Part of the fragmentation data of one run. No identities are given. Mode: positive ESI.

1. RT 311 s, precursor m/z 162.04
57.035 / 6% | 70.063 / 5% | 73.028 / 100% | 82.015 / 6% | 116.072 / 30% | 144.067 / 5%

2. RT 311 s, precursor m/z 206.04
73.031 / 94% | 118.063 / 100% | 177.974 / 98%

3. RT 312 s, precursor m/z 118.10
55.934 / 12% | 58.065 / 100% | 59.073 / 26% | 71.930 / 20% | 72.937 / 50% | 89.938 / 15%

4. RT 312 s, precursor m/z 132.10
50.013 / 12% | 51.022 / 50% | 55.936 / 23% | 62.927 / 9% | 71.928 / 18% | 72.936 / 72% | 73.937 / 14% | 77.038 / 100% | 86.095 / 5% | 89.940 / 30% |
90.904 / 99% | 103.952 / 5% | 104.047 / 11% | 105.030 / 8%

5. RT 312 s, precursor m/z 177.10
55.933 / 11% | 56.940 / 5% | 65.041 / 25% | 72.935 / 12% | 91.053 / 17% | 94.899 / 21% | 96.960 / 14% | 135.927 / 34% | 149.022 / 100% | 158.945 / 5% |
160.075 / 27%

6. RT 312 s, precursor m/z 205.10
115.057 / 31% | 117.061 / 11% | 117.071 / 21% | 118.066 / 63% | 143.065 / 23% | 146.056 / 35% | 170.086 / 51% | 188.067 / 100%

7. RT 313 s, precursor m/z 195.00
91.053 / 17% | 93.069 / 9% | 121.081 / 10% | 136.050 / 42% | 149.074 / 100% | 163.073 / 58%

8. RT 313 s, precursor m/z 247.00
246.972 / 12% | 247.088 / 100% | 247.144 / 82%

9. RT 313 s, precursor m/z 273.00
58.064 / 100% | 59.076 / 50% | 141.144 / 78% | 144.046 / 79%

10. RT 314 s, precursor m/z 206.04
117.062 / 100% | 146.059 / 11%

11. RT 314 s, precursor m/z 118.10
55.934 / 8% | 58.064 / 100% | 59.072 / 22% | 71.928 / 17% | 72.936 / 54% | 76.931 / 6% | 89.938 / 18%

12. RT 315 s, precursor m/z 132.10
50.017 / 11% | 51.022 / 24% | 71.931 / 15% | 72.934 / 18% | 73.938 / 9% | 77.039 / 56% | 86.095 / 9% | 89.939 / 10% | 90.902 / 100% | 90.938 / 8% |
104.051 / 25% | 105.027 / 5% | 105.035 / 11% | 113.955 / 7%

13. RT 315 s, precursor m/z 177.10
55.935 / 43% | 56.943 / 27% | 65.038 / 29% | 71.929 / 36% | 72.935 / 52% | 91.050 / 20% | 94.899 / 49% | 96.960 / 35% | 117.932 / 35% | 130.894 / 25% |
135.924 / 100% | 149.021 / 65% | 158.963 / 27% | 159.087 / 36%

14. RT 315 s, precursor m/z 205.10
56.944 / 6% | 91.055 / 18% | 118.062 / 100% | 130.929 / 38% | 131.971 / 34% | 132.080 / 17% | 144.081 / 35% | 146.058 / 44% | 170.059 / 19% | 186.967 / 30% |
188.065 / 61%

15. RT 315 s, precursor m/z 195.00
58.068 / 8% | 117.073 / 11% | 132.910 / 47% | 149.073 / 100% | 163.069 / 65% | 177.087 / 41%

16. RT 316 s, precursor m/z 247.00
121.066 / 9% | 125.022 / 11% | 169.089 / 8% | 172.861 / 6% | 229.082 / 100%

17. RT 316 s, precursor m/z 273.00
190.942 / 65% | 196.849 / 88% | 255.023 / 100%

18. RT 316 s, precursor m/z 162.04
70.063 / 7% | 73.028 / 100% | 98.957 / 10% | 116.067 / 23%

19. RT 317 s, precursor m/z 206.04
91.051 / 57% | 118.072 / 86% | 160.091 / 100%

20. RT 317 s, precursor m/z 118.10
55.933 / 9% | 58.064 / 100% | 59.073 / 29% | 71.929 / 22% | 72.082 / 4% | 72.936 / 53% | 89.940 / 14%

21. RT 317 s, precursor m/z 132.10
51.022 / 17% | 55.934 / 7% | 62.928 / 10% | 71.930 / 18% | 72.936 / 50% | 77.037 / 49% | 86.099 / 17% | 89.937 / 5% | 89.946 / 5% | 90.903 / 100% |
90.942 / 10% | 104.050 / 27% | 105.042 / 6% | 113.966 / 6%

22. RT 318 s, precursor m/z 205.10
117.068 / 7% | 118.065 / 43% | 143.075 / 16% | 144.074 / 16% | 146.060 / 99% | 149.021 / 100% | 152.081 / 25% | 161.064 / 17% | 186.976 / 9% | 188.073 / 59%

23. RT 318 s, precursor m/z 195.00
105.035 / 23% | 136.046 / 100% | 149.080 / 14% | 163.072 / 58% | 165.071 / 59% | 177.089 / 46%

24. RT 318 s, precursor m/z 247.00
229.080 / 100%

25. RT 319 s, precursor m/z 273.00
122.988 / 37% | 134.985 / 100% | 138.981 / 40% | 149.899 / 10% | 162.993 / 32% | 164.996 / 54% | 193.024 / 58% | 255.032 / 27%

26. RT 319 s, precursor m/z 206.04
73.025 / 100% | 91.056 / 45% | 118.079 / 25% | 146.900 / 85%

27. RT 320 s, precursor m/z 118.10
55.934 / 15% | 57.932 / 7% | 58.064 / 100% | 59.072 / 18% | 59.929 / 5% | 71.929 / 20% | 72.936 / 38% | 76.933 / 5% | 89.938 / 20%

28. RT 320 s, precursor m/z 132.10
51.022 / 17% | 62.928 / 14% | 71.930 / 9% | 72.925 / 7% | 72.936 / 38% | 73.939 / 21% | 77.038 / 40% | 89.947 / 7% | 90.904 / 100% | 90.940 / 16% |
104.048 / 14% | 105.034 / 25% | 113.956 / 8% | 132.099 / 6%

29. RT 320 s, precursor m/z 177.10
55.934 / 48% | 56.943 / 6% | 71.932 / 13% | 72.937 / 81% | 77.039 / 27% | 96.957 / 15% | 107.045 / 24% | 117.934 / 51% | 118.081 / 42% | 121.033 / 64% |
149.019 / 58% | 149.028 / 100% | 149.061 / 19% | 158.967 / 20%

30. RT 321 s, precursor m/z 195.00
51.022 / 24% | 79.055 / 7% | 108.050 / 17% | 136.044 / 29% | 149.088 / 41% | 149.118 / 20% | 152.060 / 41% | 163.071 / 53% | 163.093 / 43% | 167.080 / 11% |
177.094 / 100%

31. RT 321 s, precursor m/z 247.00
169.088 / 43% | 229.051 / 100% | 229.100 / 75% | 229.122 / 25%

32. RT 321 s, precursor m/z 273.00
159.076 / 36% | 193.034 / 100% | 232.018 / 22%

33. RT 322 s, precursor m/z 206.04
55.060 / 7% | 73.031 / 8% | 117.059 / 32% | 119.067 / 32% | 136.078 / 12% | 145.082 / 36% | 147.085 / 48% | 160.108 / 100% | 188.104 / 27%

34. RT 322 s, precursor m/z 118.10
55.935 / 13% | 58.065 / 100% | 59.073 / 33% | 71.929 / 24% | 72.937 / 46% | 76.936 / 6% | 89.940 / 14%

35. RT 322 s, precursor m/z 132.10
50.013 / 5% | 55.935 / 13% | 62.927 / 6% | 71.930 / 14% | 72.937 / 35% | 73.937 / 17% | 77.038 / 24% | 90.902 / 100% | 90.938 / 10% | 113.963 / 5%

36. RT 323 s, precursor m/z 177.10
55.934 / 76% | 65.038 / 44% | 71.927 / 41% | 72.937 / 100% | 91.053 / 24% | 93.035 / 6% | 94.894 / 12% | 96.962 / 13% | 113.962 / 14% | 117.934 / 59% |
121.032 / 18% | 124.970 / 7% | 149.018 / 86%

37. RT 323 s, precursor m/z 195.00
81.074 / 27% | 91.058 / 43% | 94.065 / 14% | 136.044 / 9% | 149.078 / 100% | 163.043 / 10% | 163.083 / 38%

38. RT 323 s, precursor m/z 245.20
245.093 / 1% | 245.108 / 3% | 245.135 / 100% | 245.183 / 2%

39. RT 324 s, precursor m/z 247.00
171.029 / 100% | 189.033 / 13% | 229.125 / 29%

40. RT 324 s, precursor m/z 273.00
60.958 / 19% | 136.966 / 86% | 143.081 / 59% | 185.055 / 100% | 255.105 / 39%

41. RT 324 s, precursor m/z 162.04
70.063 / 8% | 73.027 / 100% | 74.940 / 7% | 116.069 / 33%

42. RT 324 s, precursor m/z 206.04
55.054 / 7% | 56.058 / 15% | 73.033 / 9% | 102.064 / 8% | 112.045 / 21% | 114.093 / 8% | 117.054 / 8% | 129.061 / 12% | 130.063 / 18% | 131.072 / 24% |
145.081 / 9% | 160.090 / 7% | 160.113 / 100% | 188.102 / 50%

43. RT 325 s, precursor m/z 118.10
55.935 / 13% | 58.065 / 100% | 59.072 / 35% | 71.926 / 16% | 72.937 / 60% | 76.929 / 7% | 89.938 / 23%

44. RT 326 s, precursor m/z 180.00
138.964 / 100%

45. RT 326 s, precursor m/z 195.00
77.044 / 11% | 91.054 / 6% | 94.064 / 12% | 136.043 / 37% | 149.073 / 61% | 163.078 / 100%

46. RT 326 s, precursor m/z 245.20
152.078 / 100%

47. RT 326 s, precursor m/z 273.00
157.062 / 55% | 177.910 / 59% | 227.074 / 100%

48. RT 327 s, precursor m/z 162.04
57.935 / 5% | 70.066 / 17% | 73.029 / 100% | 88.078 / 6% | 91.054 / 16% | 98.959 / 8% | 116.072 / 39% | 120.942 / 5% | 144.040 / 5% | 146.100 / 8%

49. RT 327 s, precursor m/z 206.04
56.049 / 10% | 101.058 / 4% | 105.065 / 18% | 111.045 / 14% | 131.068 / 58% | 131.076 / 15% | 132.076 / 15% | 145.082 / 26% | 160.110 / 100%

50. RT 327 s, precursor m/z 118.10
55.933 / 20% | 58.064 / 100% | 59.071 / 31% | 71.928 / 14% | 72.936 / 57% | 89.937 / 14%

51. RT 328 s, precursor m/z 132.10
51.020 / 7% | 55.934 / 13% | 56.930 / 5% | 71.929 / 17% | 72.937 / 49% | 73.939 / 17% | 77.036 / 12% | 86.095 / 5% | 89.939 / 9% | 90.902 / 100% |
90.939 / 12% | 113.955 / 9% | 114.969 / 5%

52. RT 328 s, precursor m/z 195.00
58.064 / 50% | 149.080 / 60% | 149.085 / 100% | 163.082 / 63% | 167.102 / 85%

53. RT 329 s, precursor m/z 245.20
226.877 / 100%

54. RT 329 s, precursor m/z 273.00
120.883 / 9% | 162.981 / 25% | 237.012 / 12% | 237.019 / 42% | 253.015 / 19% | 255.026 / 100%

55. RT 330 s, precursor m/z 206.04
73.027 / 17% | 88.078 / 19% | 147.060 / 48% | 160.094 / 100% | 160.111 / 75% | 189.068 / 27%

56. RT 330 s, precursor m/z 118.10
55.933 / 14% | 58.064 / 100% | 59.073 / 33% | 71.929 / 27% | 72.937 / 57% | 89.939 / 18%

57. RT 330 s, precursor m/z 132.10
55.932 / 5% | 62.929 / 15% | 71.926 / 7% | 72.936 / 31% | 73.937 / 31% | 77.039 / 25% | 89.941 / 15% | 90.903 / 100% | 90.939 / 16% | 104.049 / 11% |
113.962 / 13%

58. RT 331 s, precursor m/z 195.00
117.065 / 27% | 136.047 / 41% | 149.105 / 23% | 151.073 / 15% | 163.074 / 8% | 177.060 / 100%

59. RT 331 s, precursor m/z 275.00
116.074 / 100% | 215.811 / 17% | 233.977 / 18%

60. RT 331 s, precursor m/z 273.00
164.999 / 10% | 237.016 / 100% | 254.878 / 49% | 255.031 / 67%

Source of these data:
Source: Mus musculus
MS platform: ABI Sciex 5600 TripleTOF
Preparation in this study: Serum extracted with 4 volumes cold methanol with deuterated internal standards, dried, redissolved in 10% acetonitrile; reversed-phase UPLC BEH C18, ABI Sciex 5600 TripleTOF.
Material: serum
Genotype: Ahr knockout (Ahr-/-)
Treatment: none (chow diet)
Sample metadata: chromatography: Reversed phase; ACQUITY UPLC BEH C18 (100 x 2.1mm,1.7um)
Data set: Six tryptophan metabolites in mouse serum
